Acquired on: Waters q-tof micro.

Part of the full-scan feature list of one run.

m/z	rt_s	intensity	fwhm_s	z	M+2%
658.553	355	8.3e3	3	1	-
804.588	355	3.0e3	2	-	-
898.666	355	2.4e3	3	-	-
808.621	355	2.3e3	3	1	-
795.608	355	1.4e3	2	-	-
840.689	355	1.4e3	3	-	-
892.669	355	1.4e3	3	1	-
678.651	355	1.0e4	3	1	15
685.518	355	6.9e3	4	1	-
744.583	355	2.3e3	3	-	-
808.610	355	1.6e3	2	-	-
818.669	355	1.4e3	3	-	-
785.616	355	1.4e3	3	-	-
669.541	356	8.0e3	3	1	-
826.636	356	7.6e3	3	-	-
794.594	356	1.6e3	3	-	-
787.662	356	1.5e3	2	-	-
664.588	356	1.1e4	2	1	-
631.621	356	4.1e3	2	1	-
692.614	356	2.0e3	2	1	-
791.563	356	2.0e3	7	-	-
838.582	356	1.6e3	1	-	-
868.743	356	4.4e3	2	-	-
827.640	356	3.9e3	3	1	-
870.686	356	2.8e3	3	-	-
854.726	356	2.8e3	2	-	-
690.600	356	2.4e3	2	1	-
900.650	356	2.0e3	2	1	-
770.591	356	2.0e3	3	-	-
644.590	356	1.7e3	3	-	-
786.597	356	1.6e3	5	-	-
770.572	357	3.7e3	2	-	-
890.665	357	2.3e3	2	-	-
607.568	357	2.1e3	2	1	-
695.556	357	2.1e3	2	1	-
854.704	357	4.4e3	3	-	-
770.561	357	3.3e3	3	-	-
796.582	357	2.8e3	3	1	-
607.561	357	2.7e3	1	1	-
874.670	357	2.1e3	2	1	-
804.649	357	2.1e3	3	1	-
647.555	357	1.6e3	1	-	-
920.710	357	3.8e3	4	1	17
711.534	357	1.9e3	2	-	-
654.614	358	2.1e3	2	-	-
874.654	358	1.5e3	4	-	-
647.503	358	3.3e3	3	-	-
657.539	358	2.2e3	2	-	-
906.694	358	2.0e3	3	1	-
659.564	358	1.8e3	2	1	-
652.588	358	1.6e3	3	-	-
631.526	358	3.5e3	4	-	-
694.610	358	2.2e3	5	-	-
669.523	358	5.6e3	2	1	-
746.599	358	2.1e3	4	-	-
760.587	359	2.9e3	4	-	-
838.675	359	2.2e3	2	-	-
648.504	359	1.4e3	3	-	-
626.564	359	1.4e3	3	-	-
653.551	359	5.6e3	2	1	-
632.569	359	2.5e3	2	-	-
604.602	359	3.6e3	2	1	-
827.675	359	3.4e3	4	-	-
837.686	359	3.1e3	2	-	-
842.717	359	2.5e3	2	1	-
654.608	359	2.1e3	1	-	-
822.622	359	1.0e4	3	1	-
827.662	359	4.1e3	3	-	-
878.674	359	2.2e3	3	-	-
654.543	359	1.5e3	2	-	-
856.680	360	1.1e4	3	1	22
830.666	360	9.9e3	6	1	-
631.566	360	5.1e3	2	-	-
882.693	360	2.2e3	6	1	29
850.670	360	5.2e3	2	1	-
814.687	360	3.6e3	3	-	-
626.573	360	1.9e3	4	1	-
1022.759	360	1.5e3	2	1	-
850.663	360	5.7e3	2	1	-
690.649	360	4.7e3	3	1	-
802.655	360	2.9e3	1	-	-
853.668	360	1.8e3	1	-	-
749.593	360	1.5e3	1	-	-
791.574	360	1.4e3	2	-	-
800.644	360	1.2e4	4	-	-
685.573	360	1.1e4	2	1	11
832.241	360	1.7e3	1	1	67
722.510	360	1.7e3	4	-	-
837.676	360	1.5e3	1	-	-
622.613	361	5.4e3	5	1	13
822.650	361	5.1e3	2	-	-
944.711	361	6.5e3	2	1	-
680.670	361	1.6e3	3	-	-
644.592	362	4.4e3	2	1	-
972.744	362	2.4e3	3	1	-
709.508	362	1.5e3	3	-	-
660.573	362	2.6e3	3	-	-
691.615	362	2.2e3	2	-	-
690.602	362	5.4e3	3	1	12
801.655	362	4.5e3	4	-	-
711.532	362	7.9e3	3	1	17
695.560	362	7.9e3	2	1	-
774.630	362	5.8e3	2	1	-
805.655	362	2.7e3	3	-	-
775.654	363	1.6e3	2	-	-
602.586	363	8.7e3	2	1	8
642.578	363	8.4e3	3	1	-
658.550	363	5.0e3	2	1	-
920.708	363	4.5e3	4	1	-
689.617	363	1.9e3	3	-	-
687.586	363	1.7e3	4	-	-
878.699	364	9.4e3	3	1	17
666.640	364	5.2e3	2	1	-
620.598	364	4.1e3	3	1	-
709.512	364	1.4e3	2	-	-
826.648	364	3.7e3	4	-	-
688.617	364	3.9e3	2	-	-
805.683	364	2.7e3	1	-	-
686.512	364	1.9e3	2	-	-
685.518	364	5.3e3	2	-	-
593.597	364	3.1e3	3	1	-
709.380	365	8.1e3	8	-	-
596.596	365	5.0e3	2	1	-
669.542	365	4.2e3	2	1	14
919.693	365	3.6e3	2	-	-
753.411	365	2.4e3	5	-	-
341.312	365	1.7e3	1	-	-
875.669	365	1.6e3	2	1	-
918.693	365	5.2e3	3	1	-
664.588	365	4.4e3	2	1	-
848.689	365	2.7e3	2	-	-
722.503	365	1.7e3	5	-	-
868.685	365	1.4e3	3	-	-
874.662	365	3.1e3	3	-	-
712.383	365	2.0e3	7	1	-
827.689	365	1.5e3	3	-	-
850.653	365	2.1e3	3	-	-
341.305	365	2.0e3	1	1	-
856.675	365	1.9e3	3	-	-
602.594	365	1.5e3	1	-	-
824.659	366	8.2e3	5	-	-
678.649	366	6.5e3	2	1	16
707.676	366	1.6e3	2	-	-
805.680	366	2.2e3	2	-	-
844.656	366	2.1e3	2	-	-
812.696	366	9.3e3	2	1	19
834.670	366	6.0e3	1	-	-
790.558	366	4.1e3	4	-	-
894.695	366	4.0e3	2	-	-
784.640	366	2.1e3	1	-	-
722.513	366	2.0e3	6	-	-
850.679	366	1.9e3	3	-	-
704.664	366	1.4e3	3	1	-
834.685	366	4.0e3	2	-	-
826.637	366	2.8e3	3	-	-
825.652	366	2.7e3	4	-	-
707.690	366	2.4e3	4	1	-
643.612	366	2.0e3	3	-	-
788.611	366	2.0e3	3	-	-
753.400	366	1.5e3	2	-	-
736.544	366	1.4e3	5	1	-
798.634	366	5.3e3	2	1	-
642.618	366	4.9e3	2	1	19
660.626	366	2.4e3	3	1	-
695.535	366	1.6e3	2	1	-
815.693	366	1.5e3	3	-	-
810.672	366	1.5e3	2	-	-
825.686	366	1.5e3	2	-	-
826.651	367	3.4e3	2	-	-
835.670	367	2.9e3	3	-	-
834.639	367	2.8e3	3	1	-
682.612	367	2.5e3	6	1	-
805.668	367	2.1e3	3	-	-
679.564	367	1.6e3	1	-	-
814.628	367	3.4e3	2	1	-
698.585	367	2.1e3	3	1	-
718.682	367	2.0e3	3	-	-
850.661	367	1.4e3	2	-	-
827.636	367	1.4e3	1	-	-
706.683	367	4.4e3	2	-	-
760.585	367	3.0e3	4	-	-
825.647	367	2.5e3	1	-	-
762.601	367	1.5e3	2	-	-
670.610	368	7.2e3	3	1	-
808.617	368	6.0e3	2	-	-
686.584	368	4.4e3	3	1	-
721.507	368	4.1e3	18	-	-
750.407	368	8.7e3	8	-	-
590.587	368	7.2e3	3	1	-
711.381	368	4.9e3	7	-	-
752.407	368	4.6e3	7	-	-
646.556	368	4.2e3	2	-	-
666.647	368	3.7e3	3	1	-
777.418	368	1.6e3	4	1	63
810.622	368	1.5e3	3	-	-
630.580	368	8.2e3	2	1	-
608.596	368	4.2e3	2	1	-
809.630	368	4.1e3	3	-	-
608.591	369	2.5e3	1	1	-
798.652	369	1.5e3	2	-	-
710.384	369	4.2e3	7	-	-
786.678	369	3.0e3	2	1	-
846.675	369	2.3e3	2	-	-
619.510	369	8.8e3	3	-	-
1048.781	369	2.0e3	2	1	-
758.606	369	8.7e3	5	1	40
581.551	369	6.8e3	4	1	-
751.409	369	3.9e3	8	-	-
788.612	369	2.6e3	5	-	-
866.707	369	1.4e3	2	-	-
946.726	370	4.9e3	3	1	-
629.547	370	1.5e3	3	-	-
563.540	370	8.5e3	4	1	-
753.419	370	3.3e3	3	1	-
620.513	370	3.0e3	3	-	-
866.681	370	1.7e3	1	-	-
1049.792	370	1.4e3	3	-	-
593.492	370	4.4e3	2	1	-
338.344	370	2.5e3	3	-	-
788.639	370	2.5e3	2	-	-
555.535	371	7.0e3	2	1	9
788.620	371	3.8e3	5	1	-
1158.061	371	2.2e3	2	1	-
774.634	371	1.5e3	3	-	-
644.593	371	2.1e3	2	-	-
878.668	371	2.2e3	3	-	-
942.694	371	1.6e3	2	1	-
687.532	371	8.6e3	3	1	19
666.603	371	7.7e3	4	1	-
367.321	371	5.7e3	3	1	-
711.380	371	2.4e3	2	-	-
694.629	371	2.1e3	2	-	-
1200.072	371	1.8e3	3	-	-
831.708	371	1.5e3	3	-	-
683.561	371	1.4e3	3	-	-
876.651	371	5.2e3	2	1	-
877.642	372	1.9e3	3	-	-
624.561	372	1.4e3	1	-	-
830.703	372	4.0e3	3	-	-
338.342	372	2.4e3	5	-	-
902.724	372	1.8e3	2	1	-
669.618	372	1.6e3	1	-	-
866.662	372	1.1e4	4	1	19
647.550	372	4.0e3	4	-	-
186.222	372	1.5e3	9	-	-
605.549	372	9.7e3	5	1	-
852.683	372	3.3e3	2	1	65
836.645	372	2.7e3	2	-	-
928.750	372	2.1e3	1	1	20
960.655	372	1.7e3	3	1	-
780.670	372	5.6e3	2	1	14
623.560	372	3.9e3	3	1	-
960.666	372	2.6e3	1	1	-
934.648	372	1.9e3	4	-	-
882.636	372	1.4e3	3	1	-
798.681	373	1.0e4	3	1	15
632.632	373	4.7e3	2	1	-
918.693	373	2.5e3	2	-	-
762.617	373	1.5e3	2	-	-
614.572	373	1.1e4	2	1	-
579.535	373	1.1e4	2	1	-
339.290	373	8.5e3	4	1	-
597.549	373	1.9e3	2	-	-
706.676	374	2.1e3	2	-	-
761.627	374	2.0e3	3	-	-
682.607	374	1.6e3	2	-	-
697.574	374	1.4e3	3	-	-
670.612	374	6.3e3	2	-	-
772.276	374	4.3e3	2	1	62
1074.794	374	2.9e3	2	1	-
686.585	374	2.6e3	2	-	-
658.606	374	2.3e3	3	-	-
918.714	374	1.4e3	1	-	-
788.615	374	1.9e3	2	-	-
879.718	374	1.5e3	2	1	-
867.666	375	3.1e3	2	-	-
636.628	375	4.5e3	4	1	-
974.751	375	8.2e3	2	1	21
996.736	375	2.5e3	1	1	32
819.815	375	1.5e3	2	1	-
924.604	375	3.5e3	3	-	-
977.624	375	2.2e3	3	-	-
819.585	375	1.9e3	2	-	-
667.608	375	1.4e3	2	-	-
184.074	375	4.1e3	2	-	-
819.194	375	2.5e3	2	-	-
819.346	375	2.1e3	2	1	-
838.135	375	1.8e3	2	2	-
734.594	375	1.7e3	2	-	-
819.505	375	1.6e3	2	-	-
841.146	376	1.1e4	3	1	-
996.719	376	1.7e3	1	-	-
902.619	376	1.5e3	2	1	-
858.624	376	6.9e3	3	-	-
854.700	376	5.3e3	3	1	-
925.616	376	4.6e3	3	1	13
976.619	376	3.8e3	3	-	-
837.626	376	1.5e3	1	1	-
911.643	376	1.4e3	3	-	-
616.600	377	2.9e3	3	1	13
817.680	377	2.2e3	2	-	-
682.595	377	1.4e3	2	1	-
656.587	377	2.6e3	2	1	-
1050.801	377	1.6e3	1	-	-
867.691	377	2.9e3	2	-	-
810.641	377	1.5e3	1	1	-
878.646	377	1.5e3	2	-	-
708.615	377	2.5e3	3	1	-
634.607	377	1.6e3	3	-	-
760.582	378	2.1e3	2	-	-
786.606	378	1.5e3	6	-	-
732.555	378	1.7e3	1	-	-
1024.773	378	5.7e3	2	1	26
837.682	378	5.6e3	2	1	-
838.682	378	3.1e3	2	-	-
675.629	378	2.3e3	1	-	-
738.598	379	3.3e3	2	1	19
630.846	379	2.1e3	2	-	-
631.023	379	1.7e3	1	-	-
612.608	379	1.1e4	2	1	12
878.663	379	6.3e3	4	1	13
721.717	379	5.7e3	3	1	-
613.609	379	4.5e3	3	1	-
656.632	379	8.8e3	3	1	13
790.666	379	4.3e3	2	1	-
850.625	379	2.0e3	3	-	-
732.584	379	1.3e3	3	-	-
810.672	379	1.3e3	2	-	-
674.639	380	8.3e3	3	1	14
732.696	380	1.4e3	1	-	-
948.741	380	5.7e3	4	1	-
696.621	380	3.1e3	4	1	-
664.452	380	2.1e3	3	-	-
855.676	380	1.9e3	3	-	-
904.713	380	1.5e3	3	-	-
852.648	380	1.2e4	3	1	29
974.758	380	8.6e3	7	1	24
920.715	380	1.7e3	2	1	-
791.569	381	1.5e3	3	-	-
923.732	381	1.8e3	6	1	-
874.634	381	1.6e3	3	1	-
722.508	381	1.5e3	4	-	-
821.704	381	1.5e3	1	-	-
1076.822	381	1.5e3	2	1	-
860.695	381	2.5e3	5	-	-
1076.802	381	1.8e3	2	1	-
791.558	381	1.4e3	2	-	-
838.709	382	4.4e3	3	1	-
922.723	382	3.6e3	5	1	-
633.578	382	1.8e3	2	-	-
586.585	382	1.8e3	2	1	-
666.650	382	9.0e3	3	1	-
695.696	382	2.0e3	4	1	-
880.715	382	7.0e3	2	1	21
586.593	382	2.4e3	2	1	-
625.622	382	2.0e3	2	-	-
1052.813	382	2.1e3	1	-	-
824.617	383	2.3e3	3	-	-
1050.788	383	5.8e3	3	1	26
656.635	383	3.6e3	2	-	-
1000.773	384	1.2e4	3	1	24
884.712	384	7.9e3	3	1	19
858.695	384	6.8e3	6	1	-
854.694	385	4.0e3	3	1	-
828.663	385	2.7e3	2	-	-
663.456	385	4.7e3	2	-	-
902.667	385	1.7e3	2	-	-
896.712	385	2.9e3	3	1	22
633.635	385	2.0e3	3	1	-
870.745	385	4.1e3	2	1	20
972.741	385	3.0e3	2	1	-
856.722	385	1.9e3	1	1	-
722.512	385	1.7e3	5	-	-
871.738	386	1.6e3	2	-	-
1002.787	386	2.0e3	2	-	-
791.563	386	1.4e3	3	-	-
815.698	386	1.9e3	1	-	-
662.639	386	1.5e3	2	-	-
709.518	386	1.3e3	4	-	-
831.589	386	2.3e3	2	1	-
661.585	386	1.5e3	1	-	-
712.600	386	1.4e3	2	1	-
697.558	386	1.4e3	2	-	-
852.672	386	2.0e3	1	-	-
805.579	387	1.9e3	2	1	25
815.609	387	1.7e3	3	1	-
948.744	387	2.9e3	2	1	-
684.627	387	2.6e3	3	1	-
644.634	387	2.1e3	3	-	-
674.634	387	5.7e3	3	-	-
817.727	387	2.5e3	1	-	-
784.650	387	2.0e3	2	1	-
810.656	387	1.9e3	2	-	-
815.620	387	1.5e3	1	-	-
802.653	387	4.7e3	3	-	-
828.674	387	3.2e3	2	-	-
833.683	388	3.4e3	1	-	-
817.714	388	2.8e3	2	1	-
856.716	388	3.1e3	4	1	-
1027.780	388	1.8e3	2	-	-
